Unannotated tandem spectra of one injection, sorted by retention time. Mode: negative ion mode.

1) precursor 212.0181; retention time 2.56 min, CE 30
peak 156.0116 / 0.23, peak 148.1122 / 1.00, peak 146.0965 / 0.48, peak 141.0005 / 0.35, peak 136.0427 / 0.24, peak 92.0493 / 0.30

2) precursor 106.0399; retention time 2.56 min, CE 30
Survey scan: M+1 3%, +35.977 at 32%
peak 106.0399 / 1.00, peak 98.4048 / 0.03

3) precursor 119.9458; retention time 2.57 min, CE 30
peak 74.5534 / 1.00, peak 71.6763 / 0.95

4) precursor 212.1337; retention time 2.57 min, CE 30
peak 156.0115 / 0.21, peak 148.1122 / 1.00, peak 146.0965 / 0.51, peak 141.0005 / 0.33, peak 136.0428 / 0.22, peak 134.0270 / 0.06, peak 92.0494 / 0.30

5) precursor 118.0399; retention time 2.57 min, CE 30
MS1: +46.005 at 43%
peak 118.0398 / 1.00, peak 100.9246 / 0.44, peak 91.0286 / 0.53

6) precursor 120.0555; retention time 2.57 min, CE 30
peak 120.0556 / 1.00, peak 79.0292 / 0.07, peak 73.2080 / 0.05

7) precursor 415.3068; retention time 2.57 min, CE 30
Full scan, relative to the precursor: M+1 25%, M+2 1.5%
peak 335.6211 / 0.62, peak 301.5084 / 0.68, peak 270.6199 / 0.67, peak 248.3806 / 0.62, peak 220.6756 / 1.00, peak 106.0005 / 0.58, peak 83.7954 / 0.55, peak 70.4024 / 0.61

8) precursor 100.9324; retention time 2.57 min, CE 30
peak 100.9324 / 1.00, peak 96.3906 / 0.01, peak 81.2570 / 0.01

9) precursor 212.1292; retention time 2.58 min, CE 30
peak 156.0114 / 0.23, peak 148.1122 / 1.00, peak 146.0965 / 0.47, peak 141.0002 / 0.30, peak 136.0425 / 0.22, peak 92.0493 / 0.27

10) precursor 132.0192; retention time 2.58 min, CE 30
peak 104.8806 / 0.19, peak 91.0288 / 0.47, peak 77.0133 / 1.00

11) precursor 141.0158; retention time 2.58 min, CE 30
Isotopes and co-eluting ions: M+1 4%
peak 141.0195 / 1.00, peak 114.0079 / 0.37

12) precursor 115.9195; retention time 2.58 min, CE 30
peak 115.9197 / 0.78, peak 99.9246 / 0.13, peak 89.0135 / 1.00

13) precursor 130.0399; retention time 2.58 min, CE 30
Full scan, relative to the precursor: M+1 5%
peak 130.0399 / 1.00, peak 111.4881 / 0.08, peak 89.0136 / 0.33, peak 81.0139 / 0.09

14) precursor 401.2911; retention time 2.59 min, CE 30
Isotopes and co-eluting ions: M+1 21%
peak 217.9883 / 1.00, peak 217.9683 / 0.32, peak 203.8675 / 0.27, peak 187.8268 / 0.29, peak 142.9734 / 0.32

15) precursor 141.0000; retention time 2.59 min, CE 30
peak 134.5101 / 0.56, peak 114.0080 / 1.00, peak 110.4785 / 0.63, peak 92.1642 / 0.54, peak 91.2427 / 0.57, peak 75.1808 / 0.54

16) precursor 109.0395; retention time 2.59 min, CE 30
peak 109.0396 / 1.00, peak 85.1114 / 0.09, peak 82.0285 / 0.12, peak 72.8516 / 0.11

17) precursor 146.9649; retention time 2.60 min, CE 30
peak 115.9588 / 1.00, peak 82.3507 / 0.99

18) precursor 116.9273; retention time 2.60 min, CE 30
peak 116.9272 / 1.00, peak 99.9246 / 0.22, peak 90.0085 / 0.01

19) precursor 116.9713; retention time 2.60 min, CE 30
peak 99.9246 / 1.00, peak 90.0085 / 0.11

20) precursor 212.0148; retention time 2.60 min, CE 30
peak 156.0115 / 0.23, peak 148.1122 / 1.00, peak 146.0965 / 0.45, peak 141.0006 / 0.35, peak 136.0426 / 0.19, peak 92.0493 / 0.29

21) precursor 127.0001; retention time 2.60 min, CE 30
peak 89.0643 / 0.90, peak 88.9021 / 1.00, peak 79.0218 / 0.75

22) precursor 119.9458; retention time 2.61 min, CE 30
peak 105.2563 / 1.00

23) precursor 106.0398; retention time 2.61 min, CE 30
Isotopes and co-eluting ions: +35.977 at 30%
peak 106.0399 / 1.00

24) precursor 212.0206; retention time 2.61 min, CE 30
peak 156.0114 / 0.22, peak 148.1122 / 1.00, peak 146.0965 / 0.47, peak 141.0004 / 0.32, peak 136.0429 / 0.21, peak 134.0267 / 0.06, peak 92.0493 / 0.27

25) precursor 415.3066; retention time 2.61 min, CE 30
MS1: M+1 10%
peak 356.7564 / 0.87, peak 262.4077 / 0.80, peak 255.7909 / 0.75, peak 231.6897 / 0.74, peak 219.3296 / 1.00, peak 219.3096 / 0.85, peak 133.3847 / 0.70, peak 126.7853 / 0.73, peak 84.7833 / 0.63, peak 80.2341 / 0.67

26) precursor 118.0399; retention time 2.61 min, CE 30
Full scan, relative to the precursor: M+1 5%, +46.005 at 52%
peak 118.0398 / 1.00, peak 100.9244 / 0.52, peak 91.0290 / 0.55

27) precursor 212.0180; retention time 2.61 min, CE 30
peak 156.0115 / 0.20, peak 148.1121 / 1.00, peak 146.0965 / 0.46, peak 141.0004 / 0.34, peak 136.0428 / 0.20, peak 134.0275 / 0.06, peak 92.0494 / 0.33

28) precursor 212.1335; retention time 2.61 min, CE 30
peak 156.0115 / 0.20, peak 148.1122 / 1.00, peak 146.0965 / 0.47, peak 141.0005 / 0.31, peak 136.0426 / 0.22, peak 134.0270 / 0.06, peak 92.0493 / 0.30

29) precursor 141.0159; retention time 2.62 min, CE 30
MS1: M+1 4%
peak 141.0193 / 1.00, peak 94.9390 / 0.23, peak 74.0891 / 0.21

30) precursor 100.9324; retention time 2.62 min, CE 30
peak 100.9323 / 1.00, peak 99.9246 / 0.80

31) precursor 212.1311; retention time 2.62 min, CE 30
peak 156.0115 / 0.19, peak 148.1122 / 1.00, peak 146.0965 / 0.47, peak 141.0005 / 0.31, peak 136.0429 / 0.21, peak 134.0269 / 0.05, peak 92.0494 / 0.30

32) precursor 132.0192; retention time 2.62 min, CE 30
peak 132.0190 / 0.42, peak 91.0291 / 1.00, peak 77.0135 / 0.94

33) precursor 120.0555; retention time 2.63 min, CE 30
peak 120.0555 / 1.00, peak 79.9947 / 0.06

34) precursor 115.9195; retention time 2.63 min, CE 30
peak 115.9197 / 1.00, peak 99.9247 / 0.12, peak 89.0133 / 0.76

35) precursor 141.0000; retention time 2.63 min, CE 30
peak 103.5894 / 1.00

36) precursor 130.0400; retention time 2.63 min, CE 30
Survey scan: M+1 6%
peak 130.0398 / 1.00, peak 111.4539 / 0.09, peak 106.8741 / 0.10, peak 89.0132 / 0.38

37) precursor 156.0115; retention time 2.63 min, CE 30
peak 156.0116 / 1.00, peak 129.0446 / 0.02, peak 92.0494 / 0.40

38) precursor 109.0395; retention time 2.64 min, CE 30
peak 109.0398 / 1.00, peak 82.0285 / 0.21

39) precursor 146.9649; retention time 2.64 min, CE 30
peak 126.3386 / 0.92, peak 115.7765 / 1.00, peak 99.3687 / 1.00

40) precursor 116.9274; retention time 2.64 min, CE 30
peak 116.9272 / 1.00, peak 99.9246 / 0.25, peak 90.0084 / 0.03

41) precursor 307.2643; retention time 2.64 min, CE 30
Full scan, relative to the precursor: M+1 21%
peak 307.2644 / 1.00, peak 118.9682 / 0.01

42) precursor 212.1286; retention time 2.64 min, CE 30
peak 156.0114 / 0.22, peak 148.1122 / 1.00, peak 146.0966 / 0.52, peak 141.0004 / 0.34, peak 136.0426 / 0.24, peak 134.0272 / 0.06, peak 92.0494 / 0.30

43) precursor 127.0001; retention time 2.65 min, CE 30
peak 123.9828 / 1.00, peak 112.0338 / 0.98, peak 97.9608 / 0.93

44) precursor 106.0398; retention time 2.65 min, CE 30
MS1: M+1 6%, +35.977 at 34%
peak 106.0399 / 1.00, peak 97.6350 / 0.02, peak 79.0292 / 0.02, peak 74.2506 / 0.02, peak 72.7876 / 0.02

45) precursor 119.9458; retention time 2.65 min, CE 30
peak 85.6667 / 1.00, peak 71.3267 / 1.00

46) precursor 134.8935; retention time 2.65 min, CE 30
peak 134.8935 / 1.00, peak 116.8609 / 0.02, peak 86.9230 / 0.02, peak 75.0138 / 0.02

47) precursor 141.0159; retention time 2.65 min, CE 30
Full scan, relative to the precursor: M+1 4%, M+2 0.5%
peak 141.0196 / 1.00, peak 136.1531 / 0.24, peak 96.7736 / 0.23

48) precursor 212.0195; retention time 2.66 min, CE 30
peak 156.0114 / 0.19, peak 148.1122 / 1.00, peak 146.0965 / 0.41, peak 141.0006 / 0.30, peak 136.0427 / 0.21, peak 134.0275 / 0.06, peak 92.0494 / 0.33

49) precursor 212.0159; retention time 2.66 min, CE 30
peak 212.0136 / 0.07, peak 156.0116 / 0.20, peak 148.1122 / 1.00, peak 146.0966 / 0.52, peak 141.0005 / 0.30, peak 136.0427 / 0.22, peak 134.0271 / 0.06, peak 92.0493 / 0.28

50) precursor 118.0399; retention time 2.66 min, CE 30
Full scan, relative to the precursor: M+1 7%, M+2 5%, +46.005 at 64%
peak 118.0397 / 1.00, peak 100.9250 / 0.18, peak 91.0289 / 0.39

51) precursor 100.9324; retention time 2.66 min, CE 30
peak 100.9324 / 1.00, peak 80.1048 / 0.01

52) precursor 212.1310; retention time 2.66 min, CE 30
peak 156.0116 / 0.21, peak 148.1122 / 1.00, peak 146.0965 / 0.44, peak 141.0005 / 0.32, peak 136.0427 / 0.22, peak 134.0268 / 0.06, peak 92.0493 / 0.28

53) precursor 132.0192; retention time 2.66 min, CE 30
peak 91.0290 / 0.49, peak 77.0133 / 1.00, peak 73.9586 / 0.21

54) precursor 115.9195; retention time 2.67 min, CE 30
peak 115.9196 / 1.00, peak 89.0134 / 0.78, peak 88.9971 / 0.10

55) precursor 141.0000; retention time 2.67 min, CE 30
peak 89.9864 / 0.99, peak 76.6475 / 1.00

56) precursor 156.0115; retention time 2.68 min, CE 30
peak 156.0115 / 1.00, peak 129.0442 / 0.05, peak 92.0493 / 0.41

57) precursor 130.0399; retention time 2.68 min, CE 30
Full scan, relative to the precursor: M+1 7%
peak 130.0399 / 1.00, peak 91.3693 / 0.11, peak 89.0132 / 0.19, peak 85.7164 / 0.09

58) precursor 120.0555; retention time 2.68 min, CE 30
peak 120.0554 / 1.00, peak 87.7840 / 0.05

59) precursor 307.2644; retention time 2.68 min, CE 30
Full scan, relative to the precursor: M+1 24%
peak 307.2644 / 1.00, peak 76.8140 / 0.01

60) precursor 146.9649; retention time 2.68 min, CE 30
peak 133.0616 / 1.00, peak 123.7287 / 0.84, peak 102.6752 / 0.81

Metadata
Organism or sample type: Homo sapiens
Acquired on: Thermo Q Exactive HF hybrid Orbitrap
Treatment: fatty acid supplementation
Mass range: lowmz
Time: 6 days
Method: reversed phase C18, negative mode
Genotype: HADHA knockout
Material: iPSC-derived cardiomyocytes
Dataset: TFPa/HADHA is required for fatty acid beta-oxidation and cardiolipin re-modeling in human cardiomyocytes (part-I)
